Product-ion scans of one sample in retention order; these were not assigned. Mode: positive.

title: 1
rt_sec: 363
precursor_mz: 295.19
mass_to_charge: [55.055, 67.055, 69.070, 79.055, 81.034, 81.070, 83.050, 83.086, 91.055, 93.070, 95.050, 95.086, 105.070, 107.086, 109.102, 125.096, 133.101, 137.060, 147.117, 151.112, 161.132, 277.216]
RelativeIntensity: [325, 707, 858, 496, 547, 882, 289, 345, 300, 833, 823, 499, 462, 747, 323, 277, 452, 458, 340, 999, 360, 411]

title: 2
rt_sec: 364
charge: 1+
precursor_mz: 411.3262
mass_to_charge: [81.070, 85.065, 93.070, 95.086, 105.070, 107.086, 109.101, 119.086, 121.101, 131.086, 133.101, 135.117, 145.101, 147.117, 149.132, 159.117, 161.132, 163.148, 173.132, 179.143, 187.148, 205.159]
RelativeIntensity: [677, 302, 555, 969, 420, 719, 823, 548, 689, 313, 671, 603, 608, 999, 422, 574, 660, 431, 516, 365, 909, 297]

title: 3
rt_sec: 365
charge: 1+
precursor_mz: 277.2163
mass_to_charge: [55.055, 67.055, 69.070, 79.055, 81.070, 83.086, 91.055, 93.070, 95.086, 105.070, 107.086, 109.065, 109.101, 111.044, 119.086, 121.101, 133.101, 135.117, 137.060, 147.117, 149.132, 277.216]
RelativeIntensity: [137, 242, 179, 352, 395, 107, 130, 641, 268, 151, 482, 99, 158, 102, 128, 417, 146, 381, 999, 140, 164, 171]

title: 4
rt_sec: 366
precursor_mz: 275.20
mass_to_charge: [55.055, 67.055, 69.070, 79.055, 81.070, 83.086, 91.055, 93.070, 95.086, 105.070, 107.086, 109.101, 119.086, 121.101, 131.085, 133.101, 145.101, 147.117, 159.117, 161.132, 196.975, 275.200]
RelativeIntensity: [226, 327, 281, 240, 501, 226, 571, 337, 394, 865, 367, 215, 862, 276, 271, 999, 348, 792, 259, 240, 185, 926]

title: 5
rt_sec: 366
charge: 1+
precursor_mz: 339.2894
mass_to_charge: [55.055, 57.034, 57.071, 67.055, 69.070, 71.086, 79.055, 81.070, 83.086, 85.102, 93.070, 95.086, 97.065, 97.101, 107.086, 109.101, 111.117, 121.101, 123.117, 135.117, 149.132, 191.001]
RelativeIntensity: [448, 360, 409, 401, 999, 232, 131, 606, 752, 123, 254, 684, 119, 536, 219, 364, 145, 349, 101, 243, 106, 72]

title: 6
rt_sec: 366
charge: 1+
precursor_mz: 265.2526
mass_to_charge: [55.055, 57.071, 67.055, 69.070, 71.086, 79.055, 81.070, 83.086, 93.070, 95.086, 97.065, 97.102, 107.086, 109.101, 111.081, 111.117, 121.101, 123.117, 135.117, 149.132, 247.242, 265.252]
RelativeIntensity: [388, 366, 602, 999, 249, 189, 857, 944, 393, 975, 286, 663, 392, 548, 237, 266, 893, 206, 676, 308, 235, 237]

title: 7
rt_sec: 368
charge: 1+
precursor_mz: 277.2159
mass_to_charge: [55.055, 67.055, 69.070, 79.055, 81.070, 83.086, 91.054, 93.070, 95.086, 105.070, 107.086, 109.065, 109.101, 119.085, 121.101, 133.101, 135.117, 137.060, 147.117, 149.132, 161.132, 277.216]
RelativeIntensity: [171, 372, 251, 511, 498, 149, 131, 999, 434, 203, 673, 102, 345, 212, 600, 237, 585, 654, 213, 262, 143, 178]

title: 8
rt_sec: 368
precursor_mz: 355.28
mass_to_charge: [55.055, 57.071, 67.055, 69.070, 81.070, 83.086, 93.070, 95.086, 97.101, 107.086, 109.101, 121.101, 123.117, 133.101, 135.117, 147.117, 149.132, 161.132, 163.148, 175.148, 245.226, 263.237]
RelativeIntensity: [209, 190, 514, 434, 999, 438, 277, 922, 339, 352, 587, 459, 379, 260, 275, 192, 229, 243, 244, 185, 278, 233]

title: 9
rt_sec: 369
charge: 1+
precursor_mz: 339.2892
mass_to_charge: [55.055, 57.034, 57.071, 67.055, 69.070, 71.086, 79.055, 81.070, 82.074, 83.086, 93.070, 95.086, 96.089, 97.065, 97.101, 107.086, 109.101, 111.117, 121.101, 123.117, 135.117, 149.132]
RelativeIntensity: [566, 408, 450, 432, 999, 202, 150, 685, 97, 844, 227, 778, 98, 111, 567, 219, 433, 134, 372, 169, 246, 113]

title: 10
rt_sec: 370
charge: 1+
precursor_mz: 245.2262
mass_to_charge: [67.055, 69.071, 79.055, 81.071, 91.055, 93.070, 95.086, 105.070, 107.086, 109.102, 119.086, 121.101, 123.117, 133.101, 135.117, 147.117, 149.133, 161.133, 163.148, 175.148, 189.164, 245.227]
RelativeIntensity: [382, 210, 231, 546, 320, 442, 634, 239, 403, 278, 449, 720, 161, 738, 272, 528, 309, 856, 390, 496, 196, 999]

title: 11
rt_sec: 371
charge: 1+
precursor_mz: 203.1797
mass_to_charge: [55.055, 67.055, 69.071, 79.055, 81.071, 84.960, 91.055, 93.070, 95.086, 105.070, 107.086, 109.102, 119.086, 121.102, 123.117, 133.102, 135.117, 147.117, 148.120, 161.133, 175.148, 203.180]
RelativeIntensity: [26, 41, 63, 24, 210, 38, 44, 149, 516, 218, 297, 383, 205, 162, 72, 252, 32, 491, 38, 200, 93, 999]

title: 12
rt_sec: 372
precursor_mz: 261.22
mass_to_charge: [67.055, 79.055, 81.070, 93.070, 95.086, 105.070, 107.086, 109.101, 119.086, 121.101, 131.085, 133.101, 135.117, 145.101, 147.117, 149.132, 159.117, 161.132, 163.148, 173.132, 243.210, 261.221]
RelativeIntensity: [474, 535, 755, 999, 649, 265, 878, 395, 343, 914, 255, 342, 767, 374, 327, 639, 260, 340, 387, 272, 555, 719]

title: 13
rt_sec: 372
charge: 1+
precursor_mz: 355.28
mass_to_charge: [55.055, 57.071, 67.055, 69.070, 79.054, 81.070, 83.086, 93.070, 95.086, 97.101, 107.086, 109.101, 119.085, 121.101, 123.117, 133.101, 135.117, 147.117, 149.132, 161.132, 163.148, 245.226]
RelativeIntensity: [200, 173, 479, 406, 175, 999, 378, 367, 885, 318, 405, 609, 209, 440, 329, 271, 322, 235, 239, 168, 205, 191]

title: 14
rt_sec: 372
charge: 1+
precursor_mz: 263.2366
mass_to_charge: [57.070, 67.055, 69.070, 79.055, 81.070, 83.086, 93.070, 95.086, 97.065, 107.086, 109.101, 119.085, 121.101, 123.117, 133.101, 135.117, 147.116, 149.132, 161.132, 175.148, 245.226, 263.236]
RelativeIntensity: [165, 581, 230, 150, 978, 234, 282, 999, 120, 289, 634, 158, 335, 254, 258, 223, 215, 170, 182, 122, 253, 232]

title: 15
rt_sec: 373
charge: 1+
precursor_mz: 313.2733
mass_to_charge: [55.055, 57.034, 57.071, 67.055, 69.070, 71.086, 81.070, 83.086, 85.102, 89.060, 93.070, 95.086, 97.101, 103.076, 107.086, 109.101, 113.964, 119.086, 121.101, 123.117, 218.868, 313.274]
RelativeIntensity: [109, 311, 999, 185, 171, 786, 296, 245, 463, 64, 54, 421, 124, 53, 56, 183, 39, 44, 50, 76, 43, 133]

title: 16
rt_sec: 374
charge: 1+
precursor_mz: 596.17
mass_to_charge: [121.029, 135.045, 136.048, 144.057, 167.034, 297.076, 429.136, 430.138, 431.078, 445.092, 446.097, 463.104, 464.108, 549.120, 550.123, 551.131, 563.136, 564.140, 579.131, 580.138, 581.142, 596.165]
RelativeIntensity: [18, 304, 33, 11, 43, 22, 86, 40, 14, 31, 11, 37, 19, 365, 213, 36, 52, 22, 42, 66, 32, 999]

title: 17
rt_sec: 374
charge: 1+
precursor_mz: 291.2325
mass_to_charge: [55.055, 67.055, 69.070, 79.055, 81.070, 83.086, 91.055, 93.070, 95.086, 97.101, 105.070, 107.086, 109.101, 119.086, 121.101, 133.101, 135.117, 147.117, 149.132, 161.132, 163.148, 291.232]
RelativeIntensity: [160, 336, 203, 550, 544, 159, 149, 999, 440, 97, 161, 770, 238, 218, 722, 234, 823, 161, 491, 111, 111, 96]

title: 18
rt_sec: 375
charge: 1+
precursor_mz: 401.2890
mass_to_charge: [55.055, 57.071, 63.971, 67.055, 69.070, 71.086, 81.034, 81.070, 83.086, 85.102, 95.086, 97.029, 97.101, 99.044, 107.086, 109.029, 109.101, 123.117, 125.096, 127.039, 283.263, 341.208]
RelativeIntensity: [107, 999, 114, 234, 249, 931, 104, 493, 392, 633, 833, 876, 274, 181, 123, 113, 427, 202, 121, 158, 194, 139]

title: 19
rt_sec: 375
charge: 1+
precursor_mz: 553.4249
mass_to_charge: [64.022, 67.055, 69.070, 81.070, 83.086, 93.070, 95.086, 105.070, 107.086, 109.101, 119.086, 121.101, 131.085, 133.101, 135.117, 145.101, 157.101, 159.117, 171.117, 173.133, 185.132, 199.148]
RelativeIntensity: [477, 610, 447, 892, 422, 578, 999, 515, 515, 609, 654, 526, 465, 659, 483, 607, 606, 662, 512, 426, 655, 425]

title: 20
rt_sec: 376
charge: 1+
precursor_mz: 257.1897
mass_to_charge: [81.070, 93.070, 95.086, 105.070, 107.086, 109.101, 119.085, 121.101, 131.085, 135.080, 143.085, 145.101, 157.101, 159.117, 171.116, 173.132, 197.132, 199.148, 213.163, 215.179, 239.179, 257.190]
RelativeIntensity: [96, 99, 151, 101, 158, 142, 163, 999, 99, 189, 118, 163, 145, 132, 91, 176, 91, 352, 101, 93, 118, 457]

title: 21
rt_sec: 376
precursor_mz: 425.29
mass_to_charge: [67.055, 69.071, 81.070, 83.086, 93.070, 95.086, 97.101, 105.070, 107.086, 109.101, 119.086, 121.101, 123.117, 133.101, 135.117, 145.101, 147.117, 149.133, 159.117, 161.132, 163.148, 203.179]
RelativeIntensity: [342, 489, 740, 281, 371, 999, 210, 232, 555, 998, 395, 582, 498, 368, 549, 213, 424, 409, 289, 371, 234, 272]

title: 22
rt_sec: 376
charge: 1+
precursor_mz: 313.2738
mass_to_charge: [55.055, 57.034, 57.071, 58.074, 67.055, 69.070, 71.086, 81.070, 83.086, 85.102, 89.060, 95.086, 97.101, 103.076, 109.101, 111.117, 121.101, 123.117, 137.133, 257.247, 313.274]
RelativeIntensity: [100, 328, 999, 27, 133, 176, 713, 236, 224, 412, 65, 345, 116, 48, 186, 25, 23, 54, 23, 26, 134]

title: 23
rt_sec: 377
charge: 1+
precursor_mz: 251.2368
mass_to_charge: [55.055, 57.034, 57.071, 67.055, 69.071, 71.086, 79.055, 81.070, 83.086, 85.065, 93.070, 95.086, 97.102, 107.086, 109.102, 121.101, 123.117, 135.117, 141.127, 151.148, 169.159, 251.237]
RelativeIntensity: [113, 382, 340, 372, 310, 301, 80, 605, 209, 74, 150, 999, 151, 95, 422, 189, 65, 105, 81, 65, 479, 98]

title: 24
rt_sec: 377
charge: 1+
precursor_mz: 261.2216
mass_to_charge: [67.055, 79.055, 81.070, 93.070, 95.086, 105.070, 107.086, 109.101, 119.086, 121.101, 133.101, 135.117, 145.101, 147.117, 149.133, 159.117, 161.132, 173.133, 187.148, 203.180, 243.211, 261.221]
RelativeIntensity: [298, 294, 589, 999, 687, 342, 674, 528, 352, 757, 693, 596, 340, 610, 416, 367, 378, 323, 364, 965, 606, 519]

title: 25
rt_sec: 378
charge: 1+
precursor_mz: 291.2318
mass_to_charge: [55.055, 67.055, 69.070, 79.055, 81.070, 83.086, 91.055, 93.070, 95.086, 97.101, 105.070, 107.086, 109.101, 119.086, 121.101, 133.101, 135.117, 147.116, 149.132, 161.132, 163.148, 291.231]
RelativeIntensity: [131, 330, 178, 553, 556, 148, 115, 999, 431, 89, 162, 781, 224, 203, 774, 191, 798, 180, 460, 120, 136, 89]

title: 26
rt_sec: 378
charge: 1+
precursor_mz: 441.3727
mass_to_charge: [81.070, 95.086, 107.086, 109.101, 119.086, 121.101, 123.117, 133.101, 135.117, 137.132, 145.101, 147.117, 149.132, 159.117, 161.132, 173.133, 175.148, 187.148, 201.164, 227.179, 257.226, 283.264]
RelativeIntensity: [568, 706, 346, 457, 265, 453, 999, 380, 415, 380, 254, 352, 255, 223, 293, 242, 227, 302, 252, 344, 232, 237]

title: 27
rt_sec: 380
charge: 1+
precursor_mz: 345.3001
mass_to_charge: [55.055, 57.034, 57.071, 67.055, 69.071, 71.086, 81.070, 83.086, 85.102, 93.070, 95.086, 97.102, 107.086, 109.101, 121.101, 123.117, 133.101, 233.081, 261.076, 303.087, 327.087, 330.073]
RelativeIntensity: [118, 94, 999, 262, 248, 835, 432, 253, 489, 109, 580, 223, 76, 386, 99, 118, 74, 151, 177, 93, 330, 147]

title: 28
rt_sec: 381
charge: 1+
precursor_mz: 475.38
mass_to_charge: [57.071, 58.066, 59.073, 60.081, 71.086, 85.102, 95.086, 144.102, 236.149, 237.152, 313.274, 456.368, 457.371, 475.382]
RelativeIntensity: [39, 97, 28, 43, 33, 20, 26, 119, 999, 182, 24, 73, 47, 63]

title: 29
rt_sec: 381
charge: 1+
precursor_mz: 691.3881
mass_to_charge: [81.070, 95.085, 107.085, 121.101, 347.096, 529.335, 530.338, 691.387]
RelativeIntensity: [28, 19, 18, 20, 48, 904, 118, 999]

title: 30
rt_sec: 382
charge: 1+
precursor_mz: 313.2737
mass_to_charge: [55.055, 57.034, 57.071, 58.074, 67.055, 69.070, 71.086, 81.070, 83.086, 85.102, 89.060, 93.070, 95.086, 96.089, 97.102, 103.075, 107.086, 109.101, 121.101, 123.117, 257.248, 313.274]
RelativeIntensity: [103, 336, 999, 24, 141, 190, 756, 236, 202, 488, 72, 32, 350, 23, 102, 52, 36, 175, 40, 63, 24, 120]

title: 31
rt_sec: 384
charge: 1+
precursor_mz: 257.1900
mass_to_charge: [93.070, 95.086, 105.070, 107.086, 109.101, 119.086, 121.101, 131.085, 133.101, 135.080, 143.085, 145.101, 157.101, 159.117, 171.117, 173.132, 197.132, 199.148, 213.163, 215.179, 239.179, 257.190]
RelativeIntensity: [101, 113, 88, 142, 144, 169, 999, 78, 81, 192, 129, 142, 150, 113, 89, 186, 87, 418, 117, 91, 119, 459]

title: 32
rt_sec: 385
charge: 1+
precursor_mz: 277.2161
mass_to_charge: [55.055, 67.055, 69.070, 79.055, 81.070, 83.086, 91.054, 93.070, 95.086, 105.070, 107.086, 109.101, 119.085, 121.101, 123.117, 133.101, 135.117, 137.059, 147.116, 149.132, 161.132, 277.216]
RelativeIntensity: [170, 369, 235, 562, 507, 135, 153, 999, 445, 176, 755, 275, 188, 721, 103, 223, 682, 108, 184, 364, 106, 188]

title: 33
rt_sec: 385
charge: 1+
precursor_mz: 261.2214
mass_to_charge: [67.055, 69.071, 79.055, 81.070, 93.070, 95.086, 107.086, 109.102, 119.086, 121.101, 133.101, 135.117, 145.101, 147.117, 149.133, 159.117, 161.132, 163.148, 175.148, 176.156, 243.211, 261.221]
RelativeIntensity: [555, 575, 482, 814, 999, 851, 914, 534, 518, 997, 499, 955, 439, 481, 597, 516, 822, 390, 860, 583, 673, 779]

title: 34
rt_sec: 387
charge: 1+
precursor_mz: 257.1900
mass_to_charge: [93.070, 95.086, 105.070, 107.086, 109.101, 119.086, 121.101, 133.101, 135.080, 143.085, 145.101, 157.101, 159.117, 169.101, 171.117, 173.132, 183.117, 199.148, 213.163, 215.179, 239.179, 257.190]
RelativeIntensity: [130, 158, 103, 171, 126, 163, 999, 98, 224, 145, 180, 175, 157, 92, 111, 192, 100, 427, 122, 89, 121, 455]

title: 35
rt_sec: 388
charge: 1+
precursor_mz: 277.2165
mass_to_charge: [55.055, 67.055, 69.070, 79.055, 81.070, 83.086, 91.055, 93.070, 95.086, 99.044, 105.070, 107.086, 109.101, 119.086, 121.101, 133.101, 135.117, 145.101, 147.117, 149.132, 161.133, 277.215]
RelativeIntensity: [194, 350, 303, 563, 508, 187, 173, 999, 456, 211, 202, 739, 307, 278, 701, 254, 682, 119, 175, 320, 140, 176]

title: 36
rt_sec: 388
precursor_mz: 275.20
mass_to_charge: [55.055, 67.055, 69.070, 79.055, 81.070, 91.055, 93.070, 95.086, 105.070, 107.086, 109.101, 119.086, 121.101, 131.085, 133.101, 145.101, 147.117, 149.096, 159.117, 161.132, 173.132, 275.201]
RelativeIntensity: [217, 278, 242, 237, 484, 548, 351, 412, 933, 360, 228, 844, 193, 285, 999, 336, 745, 205, 320, 186, 169, 844]

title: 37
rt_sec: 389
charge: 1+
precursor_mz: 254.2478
mass_to_charge: [55.055, 57.071, 67.055, 69.070, 71.086, 81.070, 83.086, 93.070, 95.086, 97.065, 97.101, 100.076, 107.086, 109.101, 111.081, 111.117, 114.091, 121.101, 135.117, 149.132, 219.211, 254.247]
RelativeIntensity: [267, 511, 161, 806, 310, 360, 999, 160, 363, 216, 700, 278, 203, 235, 207, 231, 270, 311, 333, 208, 216, 165]

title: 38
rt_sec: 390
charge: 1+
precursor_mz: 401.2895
mass_to_charge: [55.055, 57.034, 57.071, 67.055, 69.034, 69.070, 71.050, 71.086, 81.034, 81.070, 83.086, 85.029, 85.102, 95.086, 97.029, 97.101, 99.044, 109.029, 109.101, 123.117, 127.039, 137.133]
RelativeIntensity: [95, 44, 999, 234, 208, 209, 47, 846, 255, 407, 306, 216, 544, 662, 136, 177, 92, 86, 323, 117, 113, 35]

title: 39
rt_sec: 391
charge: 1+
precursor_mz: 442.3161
mass_to_charge: [57.071, 67.055, 69.070, 71.086, 81.070, 83.086, 84.045, 85.029, 85.101, 95.086, 97.101, 103.039, 107.086, 109.101, 121.101, 123.117, 126.055, 147.031, 156.036, 168.065, 186.076, 204.087]
RelativeIntensity: [177, 52, 61, 157, 123, 77, 999, 140, 100, 156, 55, 113, 34, 96, 32, 44, 328, 43, 53, 38, 220, 138]

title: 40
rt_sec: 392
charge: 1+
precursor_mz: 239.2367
mass_to_charge: [55.055, 57.071, 58.074, 67.055, 69.070, 71.086, 72.089, 81.070, 83.086, 85.065, 85.102, 95.086, 96.089, 97.102, 109.101, 123.117]
RelativeIntensity: [136, 999, 31, 281, 165, 606, 22, 340, 195, 27, 259, 498, 22, 77, 158, 35]

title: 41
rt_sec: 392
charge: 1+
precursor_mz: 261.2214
mass_to_charge: [67.055, 79.055, 81.070, 93.070, 95.086, 105.070, 107.086, 109.102, 119.086, 121.101, 131.086, 133.101, 135.117, 145.101, 147.117, 149.133, 159.117, 161.132, 163.148, 173.132, 243.211, 261.221]
RelativeIntensity: [511, 521, 721, 999, 657, 233, 926, 405, 269, 925, 238, 295, 784, 273, 289, 687, 233, 295, 455, 234, 563, 652]

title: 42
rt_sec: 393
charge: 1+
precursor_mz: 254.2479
mass_to_charge: [55.055, 57.071, 67.055, 69.071, 71.086, 81.071, 83.086, 93.070, 95.086, 97.065, 97.102, 100.076, 107.086, 109.102, 111.081, 111.117, 114.092, 121.102, 125.096, 135.117, 149.133, 219.211]
RelativeIntensity: [321, 500, 163, 802, 314, 418, 999, 242, 336, 240, 704, 301, 273, 236, 205, 214, 267, 317, 157, 322, 220, 216]

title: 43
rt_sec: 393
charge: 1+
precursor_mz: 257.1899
mass_to_charge: [57.071, 69.071, 81.071, 95.086, 97.065, 107.086, 109.102, 119.086, 121.102, 133.101, 145.101, 157.101, 159.117, 161.133, 171.117, 173.133, 199.149, 201.128, 213.164, 215.180, 239.180, 257.190]
RelativeIntensity: [190, 202, 140, 171, 150, 158, 178, 145, 999, 137, 260, 299, 278, 134, 173, 290, 274, 163, 254, 372, 179, 787]

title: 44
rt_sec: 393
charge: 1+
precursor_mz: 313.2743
mass_to_charge: [55.055, 57.034, 57.071, 67.055, 69.071, 71.086, 81.070, 83.086, 85.102, 89.060, 95.086, 97.101, 103.076, 109.101, 123.117, 313.273]
RelativeIntensity: [69, 337, 999, 144, 156, 769, 247, 212, 453, 44, 384, 110, 49, 184, 42, 138]

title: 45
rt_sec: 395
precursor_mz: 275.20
mass_to_charge: [55.055, 67.055, 69.070, 79.055, 81.070, 83.086, 91.055, 93.070, 95.086, 105.070, 107.086, 109.101, 119.086, 121.101, 131.085, 133.101, 145.101, 147.117, 149.096, 159.117, 161.132, 275.200]
RelativeIntensity: [227, 263, 257, 195, 511, 167, 412, 313, 319, 904, 359, 194, 768, 240, 245, 999, 313, 642, 175, 268, 221, 842]

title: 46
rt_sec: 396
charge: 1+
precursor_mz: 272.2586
mass_to_charge: [55.055, 57.071, 63.939, 67.055, 69.071, 71.086, 81.070, 83.086, 93.070, 95.086, 97.102, 100.076, 107.086, 109.102, 111.081, 111.117, 121.101, 123.117, 135.117, 147.117, 149.133, 163.148]
RelativeIntensity: [372, 531, 179, 152, 999, 305, 420, 915, 224, 495, 684, 164, 321, 470, 152, 241, 352, 203, 298, 156, 214, 261]

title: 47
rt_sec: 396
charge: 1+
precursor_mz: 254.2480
mass_to_charge: [55.055, 57.071, 67.055, 69.071, 71.086, 81.070, 83.086, 93.070, 95.086, 97.065, 97.102, 100.076, 107.086, 109.102, 111.081, 111.117, 114.092, 121.101, 135.117, 149.133, 219.211, 254.248]
RelativeIntensity: [264, 511, 191, 862, 345, 423, 999, 194, 388, 244, 707, 275, 232, 236, 206, 241, 239, 319, 323, 260, 194, 217]

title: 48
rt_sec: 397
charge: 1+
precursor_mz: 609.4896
mass_to_charge: [67.055, 69.071, 81.070, 83.086, 93.070, 95.086, 105.070, 107.086, 109.102, 119.086, 121.102, 131.086, 133.101, 145.101, 147.117, 157.101, 159.117, 171.117, 173.133, 185.133, 197.133, 199.149]
RelativeIntensity: [542, 392, 999, 279, 504, 840, 352, 458, 502, 455, 408, 312, 424, 525, 334, 311, 463, 405, 321, 390, 286, 287]

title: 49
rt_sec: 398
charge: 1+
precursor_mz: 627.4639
mass_to_charge: [55.055, 67.055, 69.071, 79.055, 81.071, 83.086, 91.055, 93.071, 95.086, 97.066, 105.071, 107.086, 109.102, 119.086, 121.102, 131.086, 133.102, 135.117, 145.102, 147.117, 159.118, 275.201]
RelativeIntensity: [275, 717, 406, 410, 999, 255, 318, 692, 739, 243, 390, 546, 468, 472, 543, 288, 453, 295, 336, 354, 289, 228]

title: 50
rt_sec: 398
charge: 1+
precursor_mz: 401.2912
mass_to_charge: [55.055, 57.071, 67.055, 69.034, 69.071, 71.086, 81.034, 81.071, 83.086, 85.029, 85.102, 93.071, 95.086, 97.029, 97.102, 99.045, 109.029, 109.102, 121.102, 123.117, 127.040, 311.296]
RelativeIntensity: [109, 999, 254, 491, 228, 825, 401, 453, 324, 317, 540, 74, 699, 411, 178, 74, 252, 355, 78, 144, 244, 95]

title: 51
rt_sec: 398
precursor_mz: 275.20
mass_to_charge: [55.055, 67.055, 69.071, 79.055, 81.070, 83.086, 91.055, 93.070, 95.086, 105.070, 107.086, 109.102, 119.086, 121.101, 131.086, 133.101, 145.101, 147.117, 149.096, 159.117, 161.132, 275.201]
RelativeIntensity: [251, 303, 252, 272, 472, 190, 471, 392, 438, 792, 369, 279, 854, 340, 296, 999, 359, 771, 219, 371, 276, 965]

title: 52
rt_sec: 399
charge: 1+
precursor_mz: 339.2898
mass_to_charge: [55.055, 57.034, 57.071, 67.055, 69.071, 71.086, 79.055, 81.070, 83.086, 85.102, 93.070, 95.086, 97.065, 97.102, 107.086, 109.102, 111.081, 111.117, 121.101, 123.117, 135.117, 149.133]
RelativeIntensity: [542, 387, 454, 433, 999, 218, 132, 624, 870, 153, 251, 713, 124, 589, 257, 389, 91, 177, 361, 122, 295, 125]

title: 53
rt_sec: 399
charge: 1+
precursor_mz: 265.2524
mass_to_charge: [55.055, 57.071, 67.055, 69.070, 71.086, 79.055, 81.070, 83.086, 93.070, 95.086, 97.065, 97.101, 107.086, 109.101, 111.081, 111.117, 121.101, 123.117, 135.117, 149.132, 247.241, 265.252]
RelativeIntensity: [379, 352, 539, 999, 233, 210, 780, 895, 388, 992, 246, 695, 357, 496, 211, 219, 829, 176, 653, 260, 186, 182]

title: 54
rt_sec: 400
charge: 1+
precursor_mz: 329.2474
mass_to_charge: [69.071, 81.070, 93.070, 95.086, 105.070, 107.086, 109.101, 119.086, 121.101, 123.117, 133.101, 135.117, 145.101, 147.117, 149.133, 159.117, 161.132, 173.133, 187.148, 201.164, 215.179, 329.248]
RelativeIntensity: [407, 936, 458, 823, 394, 935, 572, 698, 739, 325, 452, 396, 541, 520, 281, 999, 471, 656, 353, 467, 684, 651]

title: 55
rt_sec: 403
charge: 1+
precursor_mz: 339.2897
mass_to_charge: [55.055, 57.034, 57.071, 63.983, 67.055, 69.070, 71.086, 79.055, 81.070, 83.086, 85.102, 93.070, 95.086, 97.065, 97.101, 107.086, 109.101, 111.117, 121.101, 123.117, 135.117, 149.132]
RelativeIntensity: [557, 380, 439, 179, 369, 999, 272, 128, 620, 884, 115, 263, 654, 157, 586, 198, 382, 169, 343, 131, 262, 145]

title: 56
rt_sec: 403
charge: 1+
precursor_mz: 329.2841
mass_to_charge: [69.070, 81.070, 93.070, 95.086, 105.070, 107.086, 109.101, 119.086, 121.101, 123.117, 133.101, 135.117, 147.117, 149.133, 159.117, 161.132, 173.133, 175.148, 189.164, 203.179, 215.179, 271.242]
RelativeIntensity: [561, 731, 443, 999, 368, 675, 792, 541, 849, 403, 590, 519, 642, 378, 478, 642, 541, 386, 472, 410, 532, 396]

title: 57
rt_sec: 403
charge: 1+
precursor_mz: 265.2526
mass_to_charge: [55.055, 57.071, 67.055, 69.070, 71.086, 79.055, 81.070, 83.086, 93.070, 95.086, 97.065, 97.102, 107.086, 109.101, 111.081, 111.117, 121.101, 123.117, 135.117, 149.132, 247.242, 265.252]
RelativeIntensity: [344, 352, 552, 935, 228, 231, 794, 936, 378, 999, 233, 679, 392, 463, 214, 259, 897, 183, 671, 282, 195, 215]

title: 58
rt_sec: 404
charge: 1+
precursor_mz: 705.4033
mass_to_charge: [63.983, 347.094, 543.350, 544.353, 705.403]
RelativeIntensity: [39, 51, 882, 132, 999]

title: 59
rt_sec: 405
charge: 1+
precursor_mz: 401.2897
mass_to_charge: [55.055, 57.071, 63.909, 67.055, 69.034, 69.070, 71.050, 71.086, 81.034, 81.070, 83.086, 85.029, 85.102, 95.086, 97.029, 97.101, 99.044, 109.029, 109.101, 123.117, 127.039, 283.263]
RelativeIntensity: [151, 999, 107, 323, 260, 257, 100, 869, 274, 615, 369, 209, 568, 931, 802, 231, 457, 245, 467, 156, 250, 111]

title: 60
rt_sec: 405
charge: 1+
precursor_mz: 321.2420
mass_to_charge: [55.055, 57.034, 67.055, 79.055, 81.070, 91.055, 93.070, 95.086, 97.101, 105.070, 107.086, 109.101, 119.086, 121.101, 125.096, 131.085, 133.101, 145.101, 147.117, 149.096, 219.174, 275.200]
RelativeIntensity: [132, 292, 201, 226, 288, 198, 293, 249, 161, 222, 350, 150, 296, 175, 159, 155, 247, 140, 150, 198, 999, 127]

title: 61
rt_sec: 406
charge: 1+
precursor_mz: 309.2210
mass_to_charge: [69.070, 81.070, 93.070, 95.049, 95.086, 105.070, 107.086, 109.101, 119.086, 121.101, 131.085, 133.101, 145.101, 157.101, 159.116, 171.117, 173.132, 183.117, 185.132, 281.226, 291.211, 309.221]
RelativeIntensity: [244, 485, 575, 362, 460, 408, 459, 278, 611, 776, 307, 500, 466, 371, 367, 312, 269, 249, 259, 373, 360, 999]

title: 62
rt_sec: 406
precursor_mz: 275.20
mass_to_charge: [55.055, 57.034, 67.055, 69.070, 79.055, 81.070, 91.055, 93.070, 95.086, 105.070, 107.086, 109.102, 119.086, 121.101, 131.086, 133.101, 145.101, 147.117, 149.096, 159.117, 219.174, 275.201]
RelativeIntensity: [222, 227, 312, 258, 320, 400, 428, 391, 353, 837, 414, 246, 813, 250, 269, 999, 306, 732, 411, 291, 407, 891]

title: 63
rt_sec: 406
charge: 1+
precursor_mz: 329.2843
mass_to_charge: [69.070, 81.070, 93.070, 95.086, 105.070, 107.086, 109.101, 119.086, 121.101, 123.117, 133.101, 135.117, 145.101, 147.117, 149.133, 159.117, 161.132, 173.133, 175.148, 187.148, 201.164, 271.242]
RelativeIntensity: [609, 855, 604, 999, 327, 702, 831, 577, 836, 442, 689, 534, 352, 709, 372, 659, 716, 467, 357, 363, 359, 379]

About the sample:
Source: Euphorbiaceae
Mass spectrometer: Q-Exactive Plus
Preparation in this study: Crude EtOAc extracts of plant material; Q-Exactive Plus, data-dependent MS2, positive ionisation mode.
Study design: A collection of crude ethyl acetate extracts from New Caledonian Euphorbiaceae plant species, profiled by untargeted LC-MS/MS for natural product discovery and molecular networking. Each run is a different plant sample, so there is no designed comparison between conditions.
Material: plant crude extract
Extract: ethyl acetate
Setting: New Caledonia
Method: Q-Exactive Plus, ddMS2, positive mode
Data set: New Caledonian Euphorbiaceae part1
